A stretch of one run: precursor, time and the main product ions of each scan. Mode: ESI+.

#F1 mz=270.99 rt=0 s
147.0754 26
149.0895 28
159.0998 19
161.1362 21
163.1026 26
175.1084 29
187.0717 35
189.1965 48
201.1265 34
215.2280 100
228.9638 37
239.1249 46
242.9674 23
253.1887 36

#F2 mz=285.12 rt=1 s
148.9937 8
159.0045 10
177.1183 6
205.2085 13
211.1381 6
223.0666 58
229.2151 6
235.2435 12
249.0061 9
252.8138 39
257.2150 14
266.9767 85
270.0266 28
270.8465 100

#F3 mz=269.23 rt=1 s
95.0486 10
135.0892 17
149.0788 9
154.9937 11
161.1496 11
165.2101 8
205.1798 53
215.1032 11
223.1514 34
227.0259 8
233.1828 13
237.0940 34
241.1947 50
251.0098 100

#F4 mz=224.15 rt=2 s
110.9445 11
117.0142 100
141.1331 15
146.1240 12
147.1424 10
149.9610 31
168.0637 62
178.1203 26
178.8528 13
180.1590 15
182.9059 26
194.0096 32
195.9131 71
206.1186 90

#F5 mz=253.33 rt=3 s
105.0885 10
109.1320 8
133.0987 8
157.0995 9
181.9900 9
195.1687 11
197.2534 26
207.0692 21
211.0318 8
217.1583 13
225.9843 22
234.9736 100
235.8817 9
246.7796 9

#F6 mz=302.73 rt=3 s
116.9849 15
149.1263 24
161.1260 14
189.1590 30
195.1464 36
206.9061 20
208.9534 63
215.2313 13
217.9864 20
222.8270 13
257.2433 48
266.9781 100
285.1625 80
290.9802 19

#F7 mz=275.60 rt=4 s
104.8781 18
107.1014 20
137.0829 18
163.0491 15
181.1448 39
201.1732 22
220.1845 18
229.2719 32
238.0097 31
239.2307 28
246.0814 33
253.0628 27
256.1585 17
257.1078 100

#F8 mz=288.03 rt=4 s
112.0684 15
121.1632 12
122.0871 9
173.1792 9
174.9967 12
177.0483 50
178.0849 61
189.0264 42
190.0998 49
202.9987 30
204.2048 100
217.2502 10
217.9398 10
270.2036 16

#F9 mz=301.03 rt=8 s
144.9003 19
163.0523 11
180.9901 19
185.1458 13
204.7722 12
211.2147 29
225.2489 13
255.1563 17
265.3318 9
269.1239 22
272.8410 17
283.3042 100
284.0746 10
290.3583 11

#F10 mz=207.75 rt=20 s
81.0851 21
82.8801 5
95.0252 36
96.0148 11
122.9218 11
132.9147 6
137.1790 8
148.0636 100
148.9982 12
162.1505 6
163.0953 11
180.0601 11
189.2009 17
190.1661 19

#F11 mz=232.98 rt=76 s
120.9931 6
133.1469 6
144.9359 28
149.0701 21
151.0583 8
163.1303 11
173.0966 11
174.9812 9
177.0981 12
186.2370 5
205.0855 24
214.2661 9
215.1475 33
217.2062 100

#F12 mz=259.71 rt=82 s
111.9683 74
122.1428 6
170.9445 7
190.8875 5
199.0723 22
217.0016 6
223.7719 5
231.0575 7
236.7328 100
242.1719 9
243.8902 6
248.8057 6
251.0816 5
252.1487 7

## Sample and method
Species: Hyalidium penicilliforme
Acquired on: LTQ Advantage Max spectrometer
This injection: method: LTQ Advantage Max
Title: Cyanobacteria, Hyalidium penicilliforme
